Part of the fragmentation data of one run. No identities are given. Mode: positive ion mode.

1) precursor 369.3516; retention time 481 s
135.0999(594)
146.9642(618)
149.0171(400)
161.0248(660)
175.0309(401)
189.0757(520)
201.0765(241)
203.1058(536)
215.1213(494)
217.2390(305)
219.0811(238)
229.1467(493)
233.1494(611)
243.1372(1000)
257.1275(532)
259.1297(471)
273.1864(392)
287.1746(549)

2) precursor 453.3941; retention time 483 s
109.0040(653)
111.1062(32)
123.0834(406)
137.1443(45)
141.1387(37)
161.1269(18)
165.0651(98)
179.1513(57)
183.0994(865)
197.0068(1000)
239.8723(13)
335.6767(15)
341.4111(14)
384.8819(77)
421.3797(43)
425.8680(14)
435.4258(99)
436.4976(16)

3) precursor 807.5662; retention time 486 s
184.1798(136)
341.1366(60)
446.5456(86)
464.1406(47)
465.4991(345)
483.5868(57)
509.5864(57)
627.1665(80)
706.5455(21)
713.1430(61)
739.1774(92)
743.1818(20)
744.1818(24)
750.2728(21)
762.2197(60)
764.3246(52)
765.9611(44)
789.4020(1000)

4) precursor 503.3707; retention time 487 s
201.1305(40)
221.1452(115)
223.0856(47)
280.9797(1000)
298.7079(65)
303.2926(141)
316.9038(24)
337.3461(80)
340.9979(97)
342.3312(31)
359.2805(311)
415.0805(245)
420.8217(22)
434.9258(40)
444.3839(26)
447.1538(65)
485.2528(125)
486.2537(58)

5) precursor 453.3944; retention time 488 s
109.0573(645)
123.0300(314)
137.0994(51)
165.1139(62)
170.9844(40)
179.1779(120)
183.1078(1000)
184.9503(19)
197.0950(936)
201.0855(31)
239.2315(22)
266.2301(20)
367.3240(45)
384.9565(104)
397.2838(24)
408.1792(35)
435.1845(237)
436.1019(21)

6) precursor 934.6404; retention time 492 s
527.4998(33)
583.2222(91)
606.1304(32)
633.6797(31)
636.9485(155)
639.4478(91)
675.3112(32)
692.7943(246)
731.3862(259)
748.8928(1000)
787.3813(118)
798.0011(52)
805.0375(417)
843.5855(123)
860.6899(135)
861.3210(58)
887.8658(50)
899.5578(141)

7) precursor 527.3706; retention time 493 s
201.0917(191)
223.2807(49)
283.2297(20)
299.3163(23)
313.1364(20)
327.1550(1000)
361.2267(53)
365.3196(22)
383.1753(821)
393.4431(37)
396.3120(20)
458.9595(121)
469.3622(70)
471.2570(80)
481.7915(51)
509.1898(472)
510.3092(365)
517.8695(22)

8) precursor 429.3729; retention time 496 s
137.0174(41)
149.1237(50)
163.0073(150)
164.9958(1000)
175.0169(74)
177.0017(52)
179.1381(34)
191.0131(75)
205.0716(240)
215.0755(29)
219.0648(90)
233.0894(48)
275.1076(29)
303.1398(30)
340.9814(179)
358.7635(26)
401.2984(146)
411.2521(157)

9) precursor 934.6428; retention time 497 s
517.2310(38)
527.4145(45)
636.8608(162)
675.5487(67)
692.9081(577)
731.3745(266)
748.9636(1000)
749.5736(78)
759.1443(32)
787.5483(57)
804.9818(269)
816.7784(36)
820.2270(29)
843.5470(121)
860.8917(269)
866.1788(128)
899.6885(62)
916.4011(100)

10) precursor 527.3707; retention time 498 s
201.2128(157)
223.0451(27)
284.2296(20)
327.1651(1000)
328.3197(39)
361.3245(109)
383.2990(959)
393.1822(35)
411.5036(18)
435.8622(19)
443.0427(23)
458.8881(91)
483.4105(19)
492.5312(55)
509.3627(205)
510.2879(362)
510.8665(23)
512.9537(36)

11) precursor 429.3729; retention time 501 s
137.0138(37)
149.0172(47)
163.0084(143)
164.9918(1000)
175.0195(68)
177.0030(52)
179.0430(38)
189.0508(31)
191.0003(74)
201.1533(42)
205.0498(232)
219.0430(90)
233.0808(45)
289.1389(32)
340.9727(157)
359.0732(30)
401.3002(157)
411.2973(160)

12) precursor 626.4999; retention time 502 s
200.1245(25)
264.1931(1000)
282.2652(12)
339.2390(147)
340.2638(33)
341.3609(12)
434.2748(21)
444.4270(13)
445.7575(15)
446.2650(392)
448.5096(92)
464.3312(127)

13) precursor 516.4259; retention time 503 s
204.0460(37)
269.1818(13)
327.1277(577)
355.1836(1000)
358.0909(14)
359.3210(26)
369.1825(74)
387.3099(101)
403.9588(29)
415.2310(134)
431.0383(41)
447.9543(38)
455.9091(17)
471.0081(387)
476.6827(67)
487.3107(33)
498.1031(135)
498.9540(168)

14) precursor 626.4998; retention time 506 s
200.1333(22)
264.2238(1000)
339.2464(125)
340.2215(23)
341.3175(12)
434.3068(20)
444.2588(11)
446.2540(397)
448.3946(92)
464.3287(140)

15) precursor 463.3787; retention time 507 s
109.0462(94)
120.9511(145)
126.9512(217)
133.0805(128)
135.1713(124)
149.0255(143)
161.0680(129)
163.0464(149)
175.1359(135)
176.9718(133)
201.0888(250)
245.1522(262)
263.1203(566)
301.2569(96)
319.3054(553)
417.4435(153)
427.3866(184)
445.2918(1000)

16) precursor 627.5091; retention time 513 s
200.1511(26)
203.2301(13)
252.2064(11)
264.2221(1000)
265.2233(233)
269.1740(26)
282.2676(13)
339.2434(30)
340.2579(24)
341.2534(405)
434.3524(13)
444.2212(10)
446.2831(388)
447.2534(140)
448.4262(87)
449.4774(34)
464.3119(125)
465.3029(66)

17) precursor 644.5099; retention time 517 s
464.2025(165)
464.7620(38)
481.7943(53)
482.3491(46)
513.4006(10)
563.4546(13)
575.8216(17)
598.2808(14)
599.0059(14)
626.3483(1000)
627.2656(116)

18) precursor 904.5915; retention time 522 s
283.0054(115)
287.0221(855)
288.1239(165)
304.2221(46)
535.4929(56)
599.4801(756)
603.6154(493)
604.4841(1000)
605.7021(101)
629.5038(154)
630.5071(158)
644.1430(99)
742.6408(70)
784.4030(66)
835.7219(85)
843.9141(77)
886.5446(157)
887.5908(103)

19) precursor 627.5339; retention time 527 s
185.0722(12)
199.1245(12)
203.0940(29)
264.2135(351)
265.2323(98)
269.1678(49)
339.2236(47)
340.2469(47)
341.2802(1000)
343.3161(13)
395.3501(13)
446.2736(126)
447.2462(63)
448.4359(34)
449.4702(14)
464.3478(48)
465.3977(24)

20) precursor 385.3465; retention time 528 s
96.9611(172)
108.9430(162)
123.0927(37)
145.1062(42)
159.1256(40)
163.0446(43)
187.0439(39)
201.0798(45)
213.1001(37)
215.1579(41)
219.0376(36)
227.1077(50)
241.1393(131)
255.1273(120)
259.1675(73)
283.2000(36)
311.2720(46)
367.2915(1000)

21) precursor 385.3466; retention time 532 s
96.9535(172)
108.9547(154)
122.9841(37)
145.0906(41)
159.0024(43)
187.0706(41)
201.0703(47)
213.0624(39)
215.0678(37)
219.0276(38)
227.1034(54)
231.0591(33)
241.1044(120)
255.1162(105)
259.2425(60)
283.1698(36)
311.1791(56)
367.2560(1000)

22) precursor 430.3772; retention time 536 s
137.0116(40)
149.0078(40)
163.0193(122)
163.9888(209)
164.9930(1000)
166.0149(214)
175.0277(52)
176.9999(52)
190.9991(70)
205.0628(346)
206.0457(62)
219.0662(81)
341.9788(39)
387.2714(42)
401.3002(86)
402.2749(86)
411.3189(71)
412.2745(91)

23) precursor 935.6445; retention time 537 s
528.4094(44)
581.2310(42)
675.6178(63)
694.0020(215)
694.6165(83)
731.1920(80)
732.3354(140)
748.8137(176)
749.7873(1000)
788.6521(52)
804.9866(123)
805.8271(222)
844.4576(86)
861.4973(198)
862.1311(119)
867.4991(74)
876.4139(45)
900.6316(245)

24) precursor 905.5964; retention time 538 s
283.1203(177)
287.0480(566)
503.2553(352)
575.4815(131)
577.5269(482)
578.4050(148)
599.6006(120)
600.4906(650)
603.5656(348)
604.4702(134)
605.4721(885)
623.3193(93)
631.5535(426)
639.3124(71)
645.5164(1000)
692.8647(70)
837.4579(276)
845.0464(80)

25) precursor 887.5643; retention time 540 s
343.0909(42)
361.3117(111)
428.2277(113)
445.9091(60)
485.3773(547)
509.2224(1000)
627.4834(448)
717.6364(53)
720.4934(108)
788.0000(55)
840.4546(42)
869.7263(222)

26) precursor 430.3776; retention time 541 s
137.1191(46)
149.0208(47)
163.0336(120)
164.0085(237)
165.0003(1000)
166.0152(254)
175.0149(56)
177.0219(46)
191.0264(78)
205.0438(376)
206.0296(73)
219.0280(75)
341.9903(44)
387.3181(56)
401.3144(79)
402.3097(110)
411.3237(51)
412.3027(111)

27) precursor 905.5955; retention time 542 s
283.0588(117)
287.0845(266)
314.3294(44)
503.3734(91)
521.1801(60)
575.4149(45)
577.5075(739)
599.5100(43)
600.4951(628)
603.5345(324)
604.6552(375)
605.5926(1000)
631.4647(711)
645.4992(671)
796.4133(71)
837.2818(65)
860.3618(84)
887.5715(378)

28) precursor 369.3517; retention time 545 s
135.0319(567)
147.0383(542)
149.0490(385)
161.0332(717)
175.0559(440)
189.0457(522)
201.0714(203)
203.0922(502)
215.0863(417)
217.1008(226)
219.0971(236)
229.1590(394)
233.1403(540)
243.1314(1000)
257.1326(537)
259.1598(499)
273.1833(377)
287.1777(556)

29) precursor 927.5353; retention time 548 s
229.2727(73)
269.2359(135)
287.0665(756)
343.2207(211)
394.8648(188)
481.3636(81)
570.4203(151)
577.4161(129)
625.3162(149)
627.7202(204)
629.3677(309)
653.2821(726)
809.1339(145)
845.5840(131)
872.3636(78)
884.8685(288)
908.4453(215)
909.6804(1000)

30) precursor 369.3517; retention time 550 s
135.0413(541)
146.9966(545)
149.0364(385)
161.0360(705)
175.0678(422)
189.0375(463)
201.0913(205)
203.0971(492)
215.1163(433)
217.1323(212)
219.0746(236)
229.0988(373)
233.1469(500)
243.1407(1000)
257.1389(542)
259.1789(476)
273.1981(356)
287.1634(542)

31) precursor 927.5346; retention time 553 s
269.2727(30)
287.0479(724)
577.5516(182)
603.5455(42)
605.3525(128)
627.5002(100)
649.5455(28)
653.5455(38)
762.2728(28)
839.4093(66)
845.0000(39)
862.7752(61)
869.3632(151)
909.7065(1000)

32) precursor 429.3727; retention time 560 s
136.9927(36)
149.0420(52)
163.0072(155)
164.9946(1000)
175.0372(59)
177.0005(57)
179.0384(42)
189.0262(30)
191.0401(78)
201.1527(36)
203.0247(33)
205.0381(228)
219.0258(84)
233.0733(42)
303.1436(31)
341.0049(68)
401.2829(138)
411.2935(155)

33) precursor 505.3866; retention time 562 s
201.1515(182)
223.0676(208)
277.1864(31)
281.0536(173)
282.1381(117)
283.0846(280)
305.2670(271)
339.2271(448)
353.1788(32)
361.2111(1000)
363.7409(29)
407.3332(76)
417.0915(77)
419.7997(45)
459.0859(35)
486.4101(343)
487.4048(442)
488.9557(50)

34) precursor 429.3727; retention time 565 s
137.0471(38)
148.9978(47)
162.9978(150)
164.9818(1000)
175.0339(66)
177.0292(49)
179.0316(45)
189.0744(36)
191.0139(74)
201.0514(41)
203.0843(29)
205.0340(228)
219.0263(88)
233.0671(44)
247.0982(30)
340.9519(79)
401.2837(151)
411.2631(151)

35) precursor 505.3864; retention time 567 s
165.0175(47)
201.2202(256)
221.1041(36)
223.1361(134)
250.2408(97)
281.1582(211)
282.1562(100)
283.0881(271)
305.3013(228)
339.2413(481)
343.1409(69)
361.2018(1000)
417.0297(89)
436.8794(65)
445.4186(66)
459.0845(84)
486.2873(130)
487.3555(396)

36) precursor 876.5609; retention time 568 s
560.3172(38)
575.4197(540)
576.5380(943)
577.5056(800)
578.5867(329)
601.4479(479)
602.4366(1000)
603.6168(442)
604.6013(194)
606.3631(56)
693.4807(141)
756.7797(48)
808.3885(738)
817.3872(582)
818.1282(48)
840.8563(36)
858.6740(883)
859.6328(86)

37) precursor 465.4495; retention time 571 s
109.0504(13)
120.9550(16)
126.9622(34)
135.0094(24)
149.0653(13)
200.1642(38)
201.1092(20)
247.1841(36)
252.2240(16)
264.2051(1000)
265.1850(458)
282.2394(70)
283.2150(24)
434.2914(43)
435.2979(33)
446.3496(260)
447.2924(169)

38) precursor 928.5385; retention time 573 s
238.1906(241)
286.9199(707)
409.1923(221)
623.5676(404)
624.5941(123)
628.3613(205)
640.2229(143)
655.3712(324)
667.4995(224)
785.8711(124)
808.3336(564)
821.1423(123)
860.3943(343)
870.2413(532)
883.6830(123)
892.7698(112)
910.5167(1000)
918.7340(313)

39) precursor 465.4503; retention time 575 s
109.0126(17)
120.9589(23)
126.9486(53)
135.0139(29)
149.1294(18)
200.1567(42)
201.0985(29)
247.1701(45)
252.2182(16)
264.2101(1000)
265.2158(620)
282.2458(65)
283.2228(32)
321.2266(15)
434.3389(46)
435.3556(48)
446.2703(215)
447.2173(260)

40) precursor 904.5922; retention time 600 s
287.0274(1000)
288.0757(305)
548.0000(15)
599.5228(276)
603.2208(36)
604.5784(531)
620.4886(39)
630.4117(31)
640.7273(16)
647.5455(17)
648.3758(89)
773.7273(15)
836.7032(102)
846.0422(31)
858.3183(77)
859.1818(16)
866.6364(15)
886.5948(106)

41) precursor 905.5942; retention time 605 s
282.9973(223)
286.9014(1000)
288.0785(213)
289.0938(85)
577.5319(252)
600.4447(78)
603.7020(133)
604.4954(170)
605.5620(718)
623.5455(133)
631.5516(404)
645.0425(151)
645.5636(792)
785.6483(67)
798.7369(70)
820.5387(61)
885.8946(96)
887.5150(282)

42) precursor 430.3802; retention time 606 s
120.9646(42)
135.9991(51)
137.0174(43)
149.0249(44)
163.0227(100)
164.0032(358)
165.0208(1000)
166.0124(118)
175.0406(44)
177.0235(47)
191.0306(72)
205.0357(533)
219.0353(76)
387.2453(85)
401.2663(68)
402.3060(43)
411.2632(74)
412.4297(40)

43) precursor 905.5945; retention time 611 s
283.0545(543)
286.9129(1000)
288.0767(83)
577.5224(342)
600.0080(172)
600.5417(362)
603.5680(137)
604.5731(287)
605.5272(654)
623.5459(148)
631.5653(491)
645.4174(744)
769.2230(54)
790.4988(63)
811.4996(58)
837.4852(115)
845.3237(72)
887.4988(331)

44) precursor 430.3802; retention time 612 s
120.9130(40)
135.9823(54)
136.9962(44)
148.9672(41)
163.0105(79)
163.9957(374)
164.9952(1000)
165.9805(117)
175.0269(44)
177.0046(51)
191.0428(55)
205.0520(524)
219.0511(64)
387.2421(98)
401.2388(65)
402.2576(41)
411.3207(59)
412.3056(40)

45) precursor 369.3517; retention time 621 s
134.9979(516)
146.9952(579)
149.0339(410)
161.0313(674)
175.0541(416)
189.0617(531)
203.0905(473)
215.0897(428)
217.1159(223)
219.1316(230)
229.1013(347)
233.1657(563)
243.1445(1000)
247.1443(219)
257.1218(537)
259.1689(471)
273.2135(368)
287.1768(587)

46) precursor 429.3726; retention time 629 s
137.0003(42)
148.9713(53)
163.0114(152)
164.9720(1000)
175.0386(68)
177.0135(48)
179.1211(29)
189.0048(28)
191.0158(77)
201.0397(42)
203.0928(28)
205.0524(210)
219.0695(87)
233.1052(44)
317.2213(28)
340.9431(70)
401.2850(164)
411.3135(161)

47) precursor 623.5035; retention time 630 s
143.0509(106)
154.9776(154)
156.9868(150)
159.0260(110)
169.0839(161)
171.0061(179)
173.1467(105)
181.0769(106)
183.0049(167)
185.0124(131)
197.1269(150)
199.0485(117)
201.1857(113)
211.0857(130)
239.1724(173)
313.1847(1000)
337.2019(162)
367.3004(124)

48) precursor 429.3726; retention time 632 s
137.0069(39)
149.0137(49)
163.0143(155)
165.0029(1000)
175.0163(68)
176.9961(51)
179.0384(30)
190.9965(82)
201.0638(43)
203.0454(30)
205.0484(210)
215.0775(30)
219.0504(85)
233.1692(51)
340.9985(59)
359.0703(29)
401.3008(154)
411.2995(167)

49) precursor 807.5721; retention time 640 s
183.9893(1000)
185.0690(182)
373.2520(21)
415.5002(15)
480.3240(50)
486.6771(11)
487.3065(40)
520.4286(30)
521.4574(12)
527.4557(17)
545.5845(10)
552.3578(148)
666.4553(13)
764.5913(12)
765.6188(68)

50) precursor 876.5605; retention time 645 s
548.3229(20)
575.5073(20)
601.4555(31)
693.4268(147)
789.2323(26)
808.4195(109)
817.4375(1000)
833.6791(18)

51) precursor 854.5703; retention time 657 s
443.3126(135)
526.4545(34)
550.2341(69)
596.2728(33)
670.6392(96)
767.4283(111)
794.4337(357)
795.4426(1000)

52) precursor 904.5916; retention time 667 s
268.9552(63)
287.0125(1000)
288.0000(21)
437.3594(76)
484.9091(19)
550.5864(40)
576.5597(106)
599.4476(340)
600.4186(51)
604.8182(22)
630.5024(57)
719.3636(20)
817.6929(92)
836.5943(148)
844.6177(95)
857.8182(25)

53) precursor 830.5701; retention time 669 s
427.1493(20)
442.8682(20)
502.2510(61)
520.4799(59)
526.4876(108)
544.4630(33)
548.5018(28)
550.3342(75)
623.5840(70)
645.4155(87)
646.4039(69)
647.5338(49)
742.5439(41)
743.3383(81)
769.5682(112)
770.4308(833)
771.4730(1000)
772.3168(22)

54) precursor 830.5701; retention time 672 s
450.2198(24)
526.6238(38)
550.2657(62)
568.5925(30)
645.5572(35)
646.2586(35)
647.2852(82)
730.7273(10)
732.6348(71)
743.3846(230)
769.2682(66)
770.3099(1000)
771.4039(419)
786.8736(22)

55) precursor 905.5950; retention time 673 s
231.8182(12)
286.9955(1000)
288.0224(115)
464.4974(25)
504.2727(12)
556.2728(15)
599.6791(33)
600.5638(340)
604.6223(76)
605.4545(13)
632.0000(14)
641.6898(48)
648.9532(52)
652.5455(14)
762.3636(12)
837.6436(117)
859.6721(33)
887.4470(159)

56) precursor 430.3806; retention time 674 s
120.9183(57)
135.9964(66)
136.9859(40)
149.0016(43)
163.0284(57)
163.9806(558)
164.9943(1000)
165.9925(101)
175.0214(26)
176.9905(61)
190.9574(60)
205.0395(604)
219.0045(58)
387.2353(111)
401.3365(65)
402.2965(27)
411.3224(42)
412.2629(34)

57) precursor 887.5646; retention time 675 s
283.2332(130)
411.0909(56)
543.4545(66)
627.8607(109)
631.1818(58)
772.2328(132)
802.5421(180)
827.5053(119)
829.6052(1000)
869.4186(118)

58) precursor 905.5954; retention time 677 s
235.8701(37)
286.9919(1000)
307.1275(38)
309.1414(32)
577.5942(31)
599.6863(105)
600.3196(124)
605.4343(101)
623.3478(87)
631.5823(110)
818.5935(42)
829.3636(17)
837.5479(119)
845.3634(65)
846.5952(40)
859.3486(89)
873.5917(29)
887.7281(65)

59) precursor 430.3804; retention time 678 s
120.9343(56)
136.0034(70)
136.9883(42)
149.0148(40)
163.0287(66)
163.9902(532)
165.0198(1000)
165.9909(95)
175.0409(27)
177.0064(46)
191.0244(60)
205.0638(598)
219.0189(54)
387.2594(108)
401.2593(53)
402.3834(28)
411.2504(40)
412.3014(29)

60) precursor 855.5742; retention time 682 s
331.3636(20)
526.4221(141)
550.2300(82)
551.3177(50)
571.1389(75)
589.4078(32)
600.7712(60)
631.4545(18)
671.4960(149)
672.5882(126)
711.8596(33)
757.7144(50)
768.6499(55)
795.4573(542)
796.3238(1000)
809.2278(49)
837.5455(17)
846.0928(57)

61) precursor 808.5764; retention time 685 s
183.9822(1000)
185.0102(292)
185.9899(94)
373.1557(31)
415.2936(13)
480.1304(65)
487.1694(88)
509.2639(19)
528.2969(25)
530.3680(11)
551.3123(13)
552.1827(193)
623.3389(144)
625.4826(18)
710.5150(14)
765.4904(59)

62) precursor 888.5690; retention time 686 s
286.0493(48)
628.4056(43)
632.1818(27)
725.4194(49)
741.2766(113)
752.9091(19)
771.0909(22)
787.4090(63)
803.4125(64)
827.6276(72)
828.5994(1000)
830.4182(249)
842.4582(366)

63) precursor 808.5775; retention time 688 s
183.9787(1000)
185.0526(215)
185.9548(71)
373.1219(28)
415.3893(14)
480.2543(43)
487.1862(43)
528.3410(12)
551.3495(13)
552.2397(133)
623.3710(93)
765.5159(33)

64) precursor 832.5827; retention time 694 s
186.1701(104)
207.8584(168)
403.3877(156)
502.5975(82)
504.3875(215)
520.4203(122)
521.6489(107)
526.4211(292)
528.2668(86)
550.2803(249)
551.0441(133)
618.3135(106)
625.5339(96)
647.3657(98)
734.8666(317)
745.4893(235)
772.3971(1000)
773.4600(602)

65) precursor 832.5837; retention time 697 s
185.0999(95)
186.0090(216)
371.9845(93)
402.1648(114)
504.4748(366)
520.5137(191)
522.4980(389)
544.3723(125)
550.4396(505)
552.3238(168)
623.6495(109)
625.7446(161)
648.4069(175)
649.3402(196)
770.1161(137)
772.4879(1000)
773.5302(545)
814.7123(155)

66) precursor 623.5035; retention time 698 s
155.0800(133)
164.9596(118)
168.9681(192)
171.0388(161)
181.1432(139)
183.0197(155)
185.0335(160)
197.0838(124)
199.0541(133)
201.0759(134)
209.0317(124)
211.0829(157)
223.1112(108)
225.0644(109)
239.1978(150)
313.1801(1000)
337.2062(190)
367.3123(108)

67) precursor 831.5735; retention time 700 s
208.0307(56)
502.6117(132)
503.4332(108)
509.1076(50)
520.1000(80)
521.6268(63)
526.2098(242)
527.2933(62)
544.1401(57)
550.3453(179)
564.3121(93)
646.6204(94)
647.8127(57)
648.5187(199)
733.4684(87)
770.7045(67)
771.3861(864)
772.4247(1000)

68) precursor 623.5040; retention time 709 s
155.0211(118)
157.0565(128)
158.9886(190)
169.0244(210)
171.1351(170)
183.0308(143)
185.0285(177)
187.0984(117)
197.1814(122)
199.0963(136)
201.1533(116)
211.0960(138)
213.0900(124)
223.1635(114)
239.0350(164)
313.1762(1000)
337.2443(194)
367.3213(131)

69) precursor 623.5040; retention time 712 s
154.9659(158)
156.9632(146)
158.9799(136)
169.0084(173)
171.0028(194)
173.0289(120)
181.0293(118)
183.0493(146)
185.0232(137)
197.0321(156)
199.0755(128)
201.1306(130)
209.1000(102)
211.0611(116)
239.1051(130)
313.2290(1000)
337.2238(192)
367.2094(105)

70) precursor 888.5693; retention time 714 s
282.7688(86)
610.8722(83)
663.6364(38)
787.4543(219)
828.3124(1000)
828.8182(60)
830.4058(379)
836.5361(192)
842.1818(35)

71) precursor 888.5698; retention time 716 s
265.9514(94)
516.3150(75)
562.2728(42)
776.6364(36)
778.9091(38)
790.3093(117)
803.6306(206)
828.4608(1000)
830.4315(441)
842.2728(46)
861.4999(75)
880.0909(44)

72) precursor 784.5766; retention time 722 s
183.9794(1000)
184.9941(286)
186.0157(99)
463.1363(14)
497.4346(17)
528.2041(41)
599.3957(117)
629.4772(14)
741.4355(11)

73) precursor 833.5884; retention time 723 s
186.0994(233)
504.4084(317)
505.1917(122)
522.4494(927)
523.4125(125)
526.4476(104)
527.4435(128)
528.3760(116)
550.3835(958)
551.3661(369)
568.3458(211)
649.4268(352)
650.0216(157)
650.5598(274)
745.2225(221)
773.4277(1000)
774.3244(423)
791.3643(107)

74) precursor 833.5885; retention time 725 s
186.0263(169)
208.0452(100)
504.4221(236)
505.3466(146)
522.5085(716)
523.2944(262)
550.3396(609)
551.3570(83)
568.2584(253)
569.5953(78)
578.0097(74)
648.4503(81)
650.4810(229)
746.6234(133)
747.4058(58)
772.2299(135)
773.3984(1000)
774.2466(334)

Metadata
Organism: Mus musculus
Instrument: LTQ-FT Thermo Scientific
Study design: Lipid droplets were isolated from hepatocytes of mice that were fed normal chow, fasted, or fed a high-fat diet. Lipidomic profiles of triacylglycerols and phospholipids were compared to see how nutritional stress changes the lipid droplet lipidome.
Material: hepatocyte lipid droplets
Method: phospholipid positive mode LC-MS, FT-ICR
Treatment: fed high-fat diet
Genotype: wild type
Title: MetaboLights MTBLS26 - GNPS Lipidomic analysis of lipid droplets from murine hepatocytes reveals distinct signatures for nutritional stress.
